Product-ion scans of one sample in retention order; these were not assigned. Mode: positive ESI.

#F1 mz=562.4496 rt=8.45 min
strong (>30%): 559.366 559.864 560.364 560.863 562.443
medium (5-30%): 115.112 117.093 173.155 211.026 249.046 249.064 289.091 423.183 550.879 551.880 553.926 554.430 558.887

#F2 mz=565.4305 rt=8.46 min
strong (>30%): 539.912 562.369 562.440 562.946 563.448 565.423
medium (5-30%): 115.112 116.117 117.093 173.154 174.147 540.413 540.917 553.930 554.434 554.935 561.869 562.873

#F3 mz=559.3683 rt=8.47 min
strong (>30%): 559.361
medium (5-30%): 115.112 173.153 189.004 191.019 193.013 209.033 231.194 247.050 249.058 290.145 307.102 423.189 531.407 550.379 550.879 551.887 553.929

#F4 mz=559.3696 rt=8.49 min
strong (>30%): 559.362
medium (5-30%): 173.153 175.130 207.019 231.196 247.050 249.057 251.163 280.185 307.100 309.103 365.143 423.187 539.900 550.379 550.884 553.921 554.436

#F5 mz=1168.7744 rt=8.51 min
strong (>30%): 1083.776 1084.780 1085.788
medium (5-30%): 113.070 242.053 249.035 249.063 265.066 311.095 324.104 365.131 1086.768 1099.735 1099.806 1118.737 1119.695 1120.742 1122.707

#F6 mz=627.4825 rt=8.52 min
strong (>30%): 157.123 175.131 233.178 235.164 553.380 618.958 619.472 619.964 621.436 621.940
medium (5-30%): 163.014 273.207 291.210 319.751 371.253 553.875 569.869 590.338

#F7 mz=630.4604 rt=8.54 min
strong (>30%): 627.473 627.978 628.478 630.453
medium (5-30%): 117.091 157.123 175.133 215.165 233.177 261.706 319.744 553.384 618.962 619.461 619.960 620.465 621.437 621.938

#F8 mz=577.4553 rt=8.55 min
strong (>30%): 568.935 577.448
medium (5-30%): 115.111 117.092 173.155 175.132 231.195 233.173 269.718 289.239 539.914 569.437 569.941 571.405 571.909
weak (<5%): 115.075 250.198 272.196

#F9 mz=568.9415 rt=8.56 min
strong (>30%): 115.111 117.092 173.154 231.195 233.175 269.719 298.740
medium (5-30%): 159.138 175.133 214.155 243.176 272.199 289.236 301.215 327.763 356.785 539.909 565.421

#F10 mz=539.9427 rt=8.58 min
strong (>30%): 115.112 117.091 173.154 214.155 231.195 233.175 243.178 269.719 298.740 327.762
medium (5-30%): 174.156 175.132 241.201 270.222 272.198 289.235 291.217 299.243

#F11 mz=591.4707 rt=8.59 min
strong (>30%): 115.112 117.090 173.153 553.887 579.898 580.897 582.951 583.455 587.910 588.407 588.912 589.387 589.415
medium (5-30%): 233.176 579.392 583.939 589.880 589.925

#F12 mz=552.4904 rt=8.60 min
strong (>30%): 115.112 173.153 185.133 214.155 231.194 243.176
medium (5-30%): 117.091 174.157 232.197 233.174 272.197 289.235 301.217 347.281 535.455 542.389 550.903 552.482

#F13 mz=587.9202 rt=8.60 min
strong (>30%): 587.914
medium (5-30%): 99.081 173.154 191.022 231.195 233.182 251.160 305.095 309.216 338.232 553.383 579.397 579.899 582.951
weak (<5%): 174.157 443.284 568.932 580.910

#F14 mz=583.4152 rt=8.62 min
strong (>30%): 579.922 580.428 580.927
medium (5-30%): 115.111 117.090 173.153 214.155 231.195 243.177 272.198 571.413 571.912 572.410 581.430
weak (<5%): 272.699

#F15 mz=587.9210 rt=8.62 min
strong (>30%): 115.113 173.153 247.047 280.182 305.086 579.398 579.901 580.390 582.949
medium (5-30%): 175.128 192.949 193.120 232.117 311.227 347.279 366.150 584.965 585.968

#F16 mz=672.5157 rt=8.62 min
strong (>30%): 109.103 184.073 263.228 321.236 337.272 339.286 545.497 601.525 602.525 619.521 637.550 655.542 656.545 663.996
medium (5-30%): 99.075 131.111 213.182 620.527

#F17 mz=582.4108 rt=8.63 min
strong (>30%): 579.924 580.426 582.403
medium (5-30%): 173.153 243.175 571.412 571.914
weak (<5%): 115.112 214.155 231.197 272.196 572.414

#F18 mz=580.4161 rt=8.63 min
strong (>30%): 173.154 568.934 569.436 571.411 577.448 577.947 578.450
medium (5-30%): 115.112 117.091 175.132 231.196 233.175 298.739 301.213 569.936 570.437 571.915 572.420

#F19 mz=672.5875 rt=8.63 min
strong (>30%): 337.273 339.292 340.294 601.522 602.520 619.531
medium (5-30%): 109.103 121.100 131.107 133.103 263.231 338.280 355.281 357.296 413.241 603.532 620.538 621.532

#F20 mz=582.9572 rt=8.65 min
strong (>30%): 579.925 580.427 580.928
medium (5-30%): 115.112 173.153 214.155 231.195 243.175 272.195 571.410 571.913 572.413 581.429
weak (<5%): 174.156 289.237 301.216

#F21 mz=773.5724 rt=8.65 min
strong (>30%): 117.090 175.134 233.175 291.215
medium (5-30%): 118.096 173.151 177.148 203.169 234.177 349.256 350.265 407.300 425.309 463.371 465.337 524.397 639.460 773.563

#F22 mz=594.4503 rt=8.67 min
strong (>30%): 591.464 591.965 592.467 594.442
medium (5-30%): 115.113 117.088 173.154 231.192 568.935 569.435 569.941 571.407 582.940 583.452 590.897 591.390 591.889
weak (<5%): 583.019

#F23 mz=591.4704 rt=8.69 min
strong (>30%): 591.464
medium (5-30%): 115.112 173.154 231.197 580.406 582.949 583.451 587.910 588.389 588.888 589.385 589.880
weak (<5%): 117.091 307.108 309.202 347.277 571.418 583.952

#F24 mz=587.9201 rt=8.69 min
strong (>30%): 587.912
medium (5-30%): 115.110 173.155 191.020 209.031 231.197 247.049 249.057 305.084 349.138 579.392 579.896 580.406 582.952 583.453 583.953 584.409 585.970

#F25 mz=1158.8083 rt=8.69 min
strong (>30%): 1158.794
weak (<5%): 115.113 374.660 1119.873 1155.335 1156.565 1157.058 1157.217

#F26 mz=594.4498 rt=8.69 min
strong (>30%): 591.462 591.966 592.465 594.444
medium (5-30%): 173.155 231.198 568.936 569.439 569.940 571.405 582.946 583.451 583.949 590.887 591.392 591.896 592.393
weak (<5%): 115.111

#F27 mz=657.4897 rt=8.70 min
strong (>30%): 337.273 339.289 601.517 602.518
medium (5-30%): 95.085 117.091 175.133 233.176 263.238 265.251 338.280 340.291 357.299 603.523 619.530 620.540 637.542 638.535

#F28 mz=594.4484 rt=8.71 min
strong (>30%): 591.463 591.962 592.468 594.440
medium (5-30%): 115.113 117.090 173.153 568.928 569.431 582.953 583.451 583.953 590.885 591.389
weak (<5%): 289.239 486.872 569.945

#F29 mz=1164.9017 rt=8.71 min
strong (>30%): 1164.895
medium (5-30%): 1159.767 1159.816 1160.793 1161.789 1162.794
weak (<5%): 117.090 173.154 347.291 637.483

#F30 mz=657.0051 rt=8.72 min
strong (>30%): 656.997
medium (5-30%): 115.075 117.091 157.120 175.133 233.174 263.238 337.272 338.271 339.288 340.294 582.405 601.519 602.520 603.536 619.527 647.978 648.985

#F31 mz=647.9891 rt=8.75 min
strong (>30%): 157.123 215.164 290.724 647.982
medium (5-30%): 115.077 117.092 158.124 175.130 235.156 262.203 273.206 291.224 319.749 349.267 386.783 582.401 582.907 583.405

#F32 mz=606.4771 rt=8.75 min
strong (>30%): 597.954 606.469
medium (5-30%): 173.153 305.248 598.460 598.958 599.465 600.427 600.939 601.446
weak (<5%): 115.113 117.093 233.174 241.195 269.722 298.740 327.760 568.933

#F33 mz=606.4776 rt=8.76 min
strong (>30%): 606.470
medium (5-30%): 115.111 173.154 597.957 598.456 598.956 600.434
weak (<5%): 117.091 175.132 231.197 233.174 269.719 298.742 327.758 328.261 356.781 599.459 600.929

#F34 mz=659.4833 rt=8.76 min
strong (>30%): 656.496 656.997 659.476
medium (5-30%): 157.123 261.706 647.981 648.485 648.984 657.497
weak (<5%): 115.077 117.093 582.909

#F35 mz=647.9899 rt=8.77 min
strong (>30%): 157.122 647.981
medium (5-30%): 115.076 117.092 215.164 233.174 234.178 235.161 262.205 273.207 290.725 291.225 293.203 322.220 348.768 380.262 582.401 582.901

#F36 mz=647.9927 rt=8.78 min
strong (>30%): 157.122 215.165 233.175 290.723 349.261 611.425 644.959 645.461 647.984
medium (5-30%): 115.077 158.124 175.135 216.167 261.706 273.207 319.746 611.920 646.467

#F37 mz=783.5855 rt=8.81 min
strong (>30%): 780.595 781.096 781.596 783.576
medium (5-30%): 115.112 117.091 173.152 175.130 231.196 233.176 611.425 679.458 773.099
weak (<5%): 174.155 269.716 365.139 430.287 772.089

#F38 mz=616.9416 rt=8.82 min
strong (>30%): 616.933
medium (5-30%): 115.111 173.153 608.421 608.924 609.427 611.968 612.475 613.430
weak (<5%): 117.090 231.198 280.180 289.234 582.901 597.953 609.921 612.927 613.928

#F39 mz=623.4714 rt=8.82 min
strong (>30%): 620.483 620.986 621.487 623.463
medium (5-30%): 115.111 173.154 231.195 611.970 612.471 612.973 619.913 620.410 620.917
weak (<5%): 598.453

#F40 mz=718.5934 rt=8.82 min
strong (>30%): 556.531 557.531
medium (5-30%): 117.092 118.094 159.824 211.109 235.179 252.267 264.271 266.259 282.283 291.212 294.876 558.532 611.922 613.429 663.469 715.538

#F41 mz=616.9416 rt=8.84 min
strong (>30%): 616.934
medium (5-30%): 115.111 117.091 173.154 309.205 608.421 608.923 611.977 613.431 613.928
weak (<5%): 231.197 233.174 347.279 597.953 609.425 612.468 612.925 613.985

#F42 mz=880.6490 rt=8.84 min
strong (>30%): 266.284 284.295 556.531 557.535
medium (5-30%): 109.101 254.284 264.274 267.285 272.260 285.293 520.508 521.504 522.596 538.520 539.528 558.534 718.584 880.642

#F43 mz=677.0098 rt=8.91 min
strong (>30%): 157.121 215.165 677.001
medium (5-30%): 99.082 158.126 184.071 262.203 290.731 291.222 293.209 320.738 339.290 357.314 387.291 553.623 611.434 611.926 658.476

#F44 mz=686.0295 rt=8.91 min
strong (>30%): 686.019
medium (5-30%): 115.074 117.090 157.125 215.163 233.191 301.191 351.293 429.282 543.379 608.942 611.924 645.929 676.994 677.726 683.411
weak (<5%): 293.209 339.297

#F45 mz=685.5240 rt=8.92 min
strong (>30%): 685.517
medium (5-30%): 115.076 157.124 175.134 215.162 233.178 611.437 611.926 628.904 641.400 645.399 677.012 677.508 679.993
weak (<5%): 99.080 429.284 679.475 683.987

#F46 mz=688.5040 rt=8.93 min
strong (>30%): 685.518 686.018 686.523
medium (5-30%): 115.075 127.992 157.121 215.165 354.227 611.421 611.927 644.445 644.864 646.885 677.005 677.502 678.000 679.484 679.976

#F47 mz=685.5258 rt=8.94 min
strong (>30%): 685.517
medium (5-30%): 115.078 157.122 611.424 611.924 612.427 677.003 678.011 679.480
weak (<5%): 99.082 175.133 215.163 233.179 677.497 678.502 682.991 683.396 683.481

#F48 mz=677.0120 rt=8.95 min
strong (>30%): 157.122 215.161 677.004
medium (5-30%): 117.091 184.075 233.175 234.176 264.186 291.229 293.198 322.718 323.250 611.425 611.922 620.526 638.549 656.543 673.980

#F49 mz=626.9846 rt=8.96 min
strong (>30%): 173.153 623.463 626.977
medium (5-30%): 115.112 117.091 175.132 231.194 233.176 269.720 272.198 289.237 298.739 327.763 330.239 356.782 597.955 598.455 623.964

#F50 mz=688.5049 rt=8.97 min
strong (>30%): 685.514 686.017 686.517
medium (5-30%): 115.075 157.123 611.426 677.000 677.506
weak (<5%): 679.478

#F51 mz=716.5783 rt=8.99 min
strong (>30%): 264.269 536.505 698.557
medium (5-30%): 175.130 177.090 252.269 265.271 266.287 282.281 506.498 518.495 537.509 611.433 640.446 640.940 654.934 699.561 700.564

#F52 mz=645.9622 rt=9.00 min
strong (>30%): 115.112 173.153 501.311 611.425 611.925 637.434 637.940 640.989 641.946 642.456
medium (5-30%): 117.092 174.157 175.128 231.195 309.095 626.967 641.487 643.462

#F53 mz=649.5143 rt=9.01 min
strong (>30%): 649.507
medium (5-30%): 173.153 645.956 646.457 646.956 647.454
weak (<5%): 115.112 117.090 231.195 233.177 251.166 626.972 627.483 627.987 638.442 640.994 641.494 647.961

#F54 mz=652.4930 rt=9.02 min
strong (>30%): 649.508 650.008 650.510 652.485
medium (5-30%): 173.153 640.993 641.494 648.932 649.435 649.939
weak (<5%): 231.195 626.975 641.994

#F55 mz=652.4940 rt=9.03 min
strong (>30%): 649.506 650.009 650.511 652.487
medium (5-30%): 173.154 640.993 648.940 649.440 649.933
weak (<5%): 626.976

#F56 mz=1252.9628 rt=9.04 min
strong (>30%): 1252.948
medium (5-30%): 173.154
weak (<5%): 115.112 117.091 131.111 159.141 174.154 231.201 637.443 640.945 641.451 734.514 1235.927

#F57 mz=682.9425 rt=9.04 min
strong (>30%): 640.445 640.951 641.446 682.935
medium (5-30%): 173.157 193.021 280.116 406.316 648.922 655.928 656.434 656.935 657.412 657.921 658.414 679.548 680.525 681.012

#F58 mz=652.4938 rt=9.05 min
strong (>30%): 649.506 650.008 650.508 652.484
medium (5-30%): 173.154 648.935 649.431
weak (<5%): 231.196 640.995 641.496 649.934

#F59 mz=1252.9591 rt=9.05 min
strong (>30%): 1252.941
medium (5-30%): 115.113 173.150
weak (<5%): 117.089 174.154 175.133 231.194 637.437 637.544 638.446 639.926 1235.927

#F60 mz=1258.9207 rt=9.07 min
strong (>30%): 1258.904
medium (5-30%): 173.154 646.425 646.931 1253.947 1254.953 1255.954
weak (<5%): 117.092 162.973 174.154 247.055 463.211 637.943 638.423 647.411 647.444 647.936 1256.959

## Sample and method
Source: Homo sapiens
Mass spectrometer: maXis
Material: skin swab
Study: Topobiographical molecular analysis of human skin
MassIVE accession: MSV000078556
